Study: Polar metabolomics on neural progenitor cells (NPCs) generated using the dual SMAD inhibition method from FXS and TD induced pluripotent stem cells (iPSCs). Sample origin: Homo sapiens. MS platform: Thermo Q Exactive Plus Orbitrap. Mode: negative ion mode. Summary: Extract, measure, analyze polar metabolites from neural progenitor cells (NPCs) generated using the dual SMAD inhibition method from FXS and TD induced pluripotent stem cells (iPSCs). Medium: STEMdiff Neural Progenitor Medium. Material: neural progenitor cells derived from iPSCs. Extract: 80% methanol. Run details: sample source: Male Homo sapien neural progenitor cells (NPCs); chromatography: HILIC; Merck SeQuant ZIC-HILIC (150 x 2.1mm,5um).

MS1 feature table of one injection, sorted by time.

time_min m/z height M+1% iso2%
13.77 264.101 1.6e5 - -
13.77 187.081 1.6e5 - -
13.77 247.095 1.6e5 - -
13.77 245.116 1.5e5 - -
13.77 226.084 1.4e5 - -
13.77 190.081 1.4e5 - -
13.77 189.089 1.4e5 - -
13.77 143.045 1.3e5 - -
13.82 171.030 1.4e5 - -
13.84 117.019 6.1e5 - -
13.84 146.046 2.2e5 - -
13.84 176.065 1.8e5 - -
13.84 85.003 1.7e5 - -
13.84 154.025 1.6e5 - -
13.84 163.069 1.5e5 - -
13.91 198.954 2.0e5 - -
13.91 182.963 1.6e5 - -
13.96 117.019 4.7e5 - -
13.96 213.185 1.3e5 - -
13.98 204.052 1.7e5 - -
13.98 215.068 1.6e5 - -
13.98 188.046 1.5e5 - -
13.98 93.027 1.4e5 - -
13.98 113.023 1.4e5 - -
13.98 201.041 1.3e5 - -
13.98 122.043 1.3e5 - -
14.03 176.941 2.5e5 - -
14.06 117.019 5.7e5 - -
14.06 151.070 1.5e5 - -
14.06 142.061 1.4e5 - -
14.06 166.025 1.3e5 - -
14.08 265.148 2.2e5 - -
14.10 136.961 1.9e5 - -
14.15 85.003 1.3e5 - -
14.20 117.020 5.2e5 - -
14.20 134.054 1.7e5 - -
14.20 192.041 1.6e5 - -
14.20 131.060 1.6e5 - -
14.20 281.116 1.5e5 - -
14.22 87.019 1.3e5 - -
